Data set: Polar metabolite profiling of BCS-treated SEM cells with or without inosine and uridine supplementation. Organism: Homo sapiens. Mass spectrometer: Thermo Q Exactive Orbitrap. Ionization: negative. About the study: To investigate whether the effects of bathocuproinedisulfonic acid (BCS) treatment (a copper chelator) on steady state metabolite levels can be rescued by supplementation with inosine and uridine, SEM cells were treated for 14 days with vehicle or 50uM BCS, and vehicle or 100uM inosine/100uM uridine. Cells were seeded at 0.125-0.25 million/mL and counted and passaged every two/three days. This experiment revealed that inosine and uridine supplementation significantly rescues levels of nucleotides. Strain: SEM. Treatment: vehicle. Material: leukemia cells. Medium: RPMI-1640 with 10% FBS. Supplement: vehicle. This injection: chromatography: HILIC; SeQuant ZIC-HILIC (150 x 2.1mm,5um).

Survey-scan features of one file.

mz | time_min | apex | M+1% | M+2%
167.989 | 3.44 | 1.3e6 | - | -
156.003 | 3.46 | 1.5e6 | - | -
87.995 | 3.46 | 1.5e6 | - | -
173.027 | 3.46 | 1.2e6 | - | -
139.031 | 3.49 | 1.5e6 | - | -
109.985 | 3.49 | 1.4e6 | - | -
258.019 | 3.51 | 1.4e6 | - | -
228.008 | 3.53 | 1.5e6 | - | -
246.985 | 3.55 | 1.4e6 | - | -
147.016 | 3.55 | 1.1e6 | - | -
88.108 | 3.57 | 1.1e6 | - | -
395.052 | 3.63 | 1.4e6 | - | -
310.977 | 3.63 | 1.3e6 | - | -
244.007 | 3.69 | 1.0e6 | - | -
199.991 | 3.70 | 1.3e6 | - | -
259.966 | 3.78 | 1.5e6 | - | -
201.997 | 3.84 | 1.6e6 | - | -
275.012 | 3.86 | 1.5e6 | - | -
173.027 | 3.88 | 1.4e6 | - | -
194.012 | 3.92 | 1.5e6 | - | -
200.984 | 4.01 | 1.5e6 | - | -
122.995 | 4.05 | 1.1e6 | - | -
156.002 | 4.07 | 1.6e6 | - | -
307.008 | 4.11 | 1.5e6 | - | -
76.748 | 4.15 | 1.2e6 | - | -
147.016 | 4.20 | 1.5e6 | - | -
88.218 | 4.24 | 1.6e6 | - | -
140.052 | 4.26 | 1.5e6 | - | -
173.027 | 4.28 | 1.5e6 | - | -
80.980 | 4.36 | 1.5e6 | - | -
76.748 | 4.36 | 1.2e6 | - | -
198.014 | 4.38 | 1.5e6 | - | -
197.738 | 4.39 | 1.5e6 | - | -
126.969 | 4.39 | 1.4e6 | - | -
138.944 | 4.61 | 1.3e6 | - | -
197.738 | 4.62 | 1.5e6 | - | -
76.748 | 4.62 | 1.1e6 | - | -
156.997 | 4.70 | 1.5e6 | - | -
88.218 | 4.74 | 1.6e6 | - | -
233.986 | 4.74 | 1.0e6 | - | -
